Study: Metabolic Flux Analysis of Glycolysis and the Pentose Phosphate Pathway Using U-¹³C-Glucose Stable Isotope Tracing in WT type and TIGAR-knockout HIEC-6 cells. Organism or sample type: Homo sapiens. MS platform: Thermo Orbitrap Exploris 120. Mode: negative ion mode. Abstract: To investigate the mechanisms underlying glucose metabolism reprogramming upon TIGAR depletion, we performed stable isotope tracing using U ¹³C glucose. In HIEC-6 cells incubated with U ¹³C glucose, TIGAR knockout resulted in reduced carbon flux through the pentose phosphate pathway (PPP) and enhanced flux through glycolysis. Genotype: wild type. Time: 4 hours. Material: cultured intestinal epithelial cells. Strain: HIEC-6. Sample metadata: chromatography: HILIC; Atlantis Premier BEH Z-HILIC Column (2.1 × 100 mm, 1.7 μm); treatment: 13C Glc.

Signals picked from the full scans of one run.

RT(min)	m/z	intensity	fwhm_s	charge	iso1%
3.95	283.264	3.2e5	4	-	-
3.95	99.926	2.8e5	5	-	-
3.95	579.208	1.7e5	2	-	-
3.95	338.043	2.1e5	2	-	-
3.95	172.832	1.6e5	2	-	-
3.96	201.026	6.4e5	17	1	13
3.96	169.831	2.4e5	2	-	-
3.96	170.833	8.2e5	3	-	-
3.96	132.900	6.0e5	7	-	-
3.96	168.836	5.0e5	2	-	-
3.96	137.892	4.2e5	6	-	-
3.96	172.830	4.0e5	3	1	11
3.96	92.928	3.5e5	1	-	-
3.96	187.885	2.9e5	2	-	-
3.96	164.840	2.7e5	2	-	-
3.96	162.842	2.7e5	2	-	-
3.96	100.946	1.9e5	3	-	-
3.97	191.984	6.5e5	8	-	-
3.97	210.931	2.0e5	3	-	-
3.97	189.882	1.9e5	2	-	-
3.97	304.979	1.5e5	2	-	-
3.97	213.926	1.6e5	3	-	-
3.97	192.911	1.5e5	2	-	-
3.98	117.929	6.9e5	1	-	-
3.98	195.906	4.7e5	2	-	-
3.98	94.925	3.2e5	2	-	-
3.98	176.895	1.8e5	2	-	-
3.98	142.925	1.5e5	1	-	-
3.98	116.972	1.1e6	1	-	-
3.98	85.004	2.9e5	2	-	-
3.98	154.947	2.0e5	1	-	-
3.99	649.009	1.2e6	2	-	-
3.99	567.007	1.1e6	1	-	-
3.99	398.982	9.9e5	3	-	-
3.99	574.994	8.3e5	1	-	-
3.99	562.988	6.8e5	2	-	-
3.99	565.104	6.6e5	1	-	-
3.99	410.987	6.2e5	1	-	-
3.99	316.979	5.7e5	1	-	-
3.99	485.003	5.2e5	1	-	-
4.00	563.986	1.0e6	3	-	-
4.00	645.989	8.5e5	3	-	-
4.00	124.002	3.8e5	1	-	-
4.00	291.007	1.5e6	4	-	-
4.00	317.977	1.4e6	2	-	-
4.00	774.994	1.1e6	3	-	-
4.00	141.011	8.0e5	3	-	-
4.00	856.997	5.8e5	1	-	-
4.00	82.004	3.6e5	1	-	-
4.00	305.037	1.6e6	2	-	-
4.00	882.053	8.4e5	7	-	-
4.00	76.256	7.5e5	1	-	-
4.00	939.002	5.0e5	1	-	-
4.01	855.000	1.5e6	3	-	-
4.01	551.010	1.4e6	7	-	-
4.01	783.026	1.3e6	1	-	-
4.01	158.260	7.9e5	7	-	-
4.01	482.980	7.9e5	2	-	-
4.01	1003.554	7.4e5	1	-	-
4.01	904.008	6.9e5	2	-	-
4.01	727.992	6.4e5	3	-	-
4.01	127.001	1.2e6	3	-	-
4.01	990.026	9.6e5	1	-	-
4.01	96.757	8.0e5	4	-	-
4.02	701.023	1.3e6	5	-	-
4.02	619.019	1.2e6	8	-	-
4.02	455.014	1.1e6	7	-	-
4.02	470.022	9.1e5	12	-	-
4.02	920.547	1.6e6	4	-	-
4.03	106.784	1.6e6	3	-	-
4.03	537.017	1.3e6	7	-	-
4.03	606.802	8.5e5	7	-	-
4.04	937.003	1.3e6	5	-	-
4.04	470.044	8.0e5	4	-	-
4.04	137.759	6.9e5	7	-	-
4.04	974.220	6.0e5	2	-	-
4.05	633.008	1.4e6	7	-	-
4.05	308.031	9.1e5	3	-	-
4.05	203.074	1.1e6	5	-	-
4.05	1043.552	1.1e6	7	-	-
4.05	964.055	7.4e5	5	-	-
4.05	117.258	6.5e5	4	-	-
4.06	252.047	9.2e5	2	-	-
4.06	76.256	7.8e5	5	-	-
4.06	862.035	7.7e5	1	-	-
4.06	944.037	6.8e5	1	-	-
4.06	1045.056	6.3e5	4	-	-
4.07	698.028	1.5e6	3	-	-
4.07	780.032	1.3e6	3	-	-
4.07	826.068	1.4e6	2	-	-
4.07	223.027	1.1e6	14	-	-
4.07	88.672	9.0e5	10	-	-
4.07	908.071	7.1e5	2	-	-
4.08	373.011	1.3e6	8	-	-
4.08	178.761	4.8e5	3	-	-
4.08	472.037	1.2e6	8	-	-
4.09	932.027	1.4e6	12	-	-
4.09	390.034	1.2e6	8	-	-
4.09	97.784	5.8e5	8	-	-
4.09	398.982	5.7e5	2	-	-
4.09	973.528	7.2e5	1	-	-
4.09	143.024	5.9e5	2	-	-
4.10	567.007	5.7e5	2	-	-
4.10	727.992	5.0e5	2	-	-
4.10	141.035	4.9e5	3	-	-
4.11	141.130	4.2e5	2	-	-
4.11	797.064	1.0e6	2	-	-
4.12	856.078	1.5e6	3	-	-
4.12	606.813	7.4e5	5	-	-
4.13	882.053	6.4e5	1	-	-
4.13	224.027	5.1e5	2	-	-
4.13	938.081	1.0e6	2	-	-
4.14	259.091	1.5e6	2	-	-
4.14	611.073	9.5e5	2	-	-
4.14	388.021	6.1e5	2	-	-
4.14	783.025	5.1e5	3	-	-
4.14	891.025	7.0e5	9	-	-
4.14	76.256	6.4e5	4	-	-
4.14	269.694	3.9e5	2	-	-
4.14	904.009	1.2e6	9	-	-
4.15	387.048	7.2e5	4	-	-
4.15	606.817	4.4e5	2	-	-
4.15	1020.084	4.1e5	2	-	-
4.15	509.022	1.1e6	16	-	-
4.15	715.071	9.2e5	4	-	-
4.15	932.528	6.6e5	5	-	-
4.16	1014.531	1.1e6	4	-	-
4.16	693.076	8.2e5	4	-	-
4.16	96.757	4.9e5	3	-	-
4.16	964.057	3.7e5	2	-	-
4.16	388.021	5.5e5	3	-	-
4.16	82.004	4.4e5	2	-	-
4.17	308.031	5.9e5	5	-	-
4.18	551.060	1.6e6	4	-	-
4.18	933.029	1.0e6	2	-	-
4.18	986.011	1.0e6	4	-	-
4.18	606.807	5.3e5	6	-	-
4.18	178.761	3.8e5	2	-	-
4.19	263.013	4.4e5	7	-	-
4.19	903.507	3.8e5	3	-	-
4.19	567.006	9.4e5	2	-	-
4.19	691.997	3.1e5	1	-	-
4.20	387.011	1.3e6	4	-	-
4.20	223.013	7.6e5	5	-	-
4.20	96.757	4.3e5	1	-	-
4.20	116.929	9.1e5	13	-	-
4.20	328.984	5.7e5	4	-	-
4.20	143.023	3.6e5	3	-	-
4.21	124.002	6.0e5	7	-	-
4.21	410.987	1.1e6	15	-	-
4.21	1026.010	8.6e5	6	-	-
4.21	658.000	6.7e5	2	-	-
4.22	775.079	3.3e5	3	-	-
4.22	305.011	1.1e6	4	-	-
4.22	387.043	1.0e6	4	-	-
4.22	551.060	8.9e5	2	-	-
4.22	223.014	6.9e5	4	-	-
4.22	591.025	6.4e5	10	-	-
4.22	141.035	2.5e5	4	-	-
4.23	813.015	5.0e5	10	-	-
4.23	1026.511	3.9e5	6	-	-
4.23	446.982	3.8e5	2	-	-
4.23	76.256	3.8e5	3	-	-
4.23	137.759	3.4e5	3	-	-
4.23	388.021	3.0e5	3	-	-
4.24	470.044	2.6e5	5	-	-
4.24	564.987	3.8e5	2	-	-
4.24	305.005	2.4e5	1	-	-
4.25	305.035	8.9e5	4	-	-
4.25	427.019	8.9e5	7	-	-
4.25	822.006	8.6e5	21	-	-
4.25	271.070	3.5e5	2	-	-
4.25	987.013	3.2e5	4	-	-
4.25	529.038	2.2e5	6	-	-
4.25	200.973	1.8e5	4	-	-
4.25	480.985	1.6e6	13	-	-
4.25	317.977	1.4e6	16	-	-
4.25	345.015	1.0e6	11	-	-
4.25	933.029	2.4e5	3	-	-
4.25	659.002	2.3e5	3	-	-
4.26	492.990	1.1e6	15	-	-
4.26	944.509	5.7e5	2	-	-
4.26	644.991	5.5e5	11	-	-
4.26	985.510	4.7e5	5	-	-
4.26	809.995	4.5e5	8	-	-
4.26	726.994	4.2e5	9	-	-
4.26	891.998	3.6e5	2	-	-
4.26	470.021	2.0e5	4	-	-
4.26	235.979	1.9e5	2	-	-
4.26	398.982	8.6e5	14	-	-
4.26	649.009	7.9e5	15	-	-
4.26	645.989	7.9e5	9	-	-
4.26	862.004	7.0e5	6	-	-
4.26	903.507	5.2e5	4	-	-
4.26	874.485	4.3e5	1	-	-
4.26	996.989	3.6e5	6	-	-
4.26	780.001	3.1e5	6	-	-
4.26	891.525	2.2e5	2	-	-
4.26	224.027	1.7e5	2	-	-
4.27	529.070	2.4e5	2	-	-
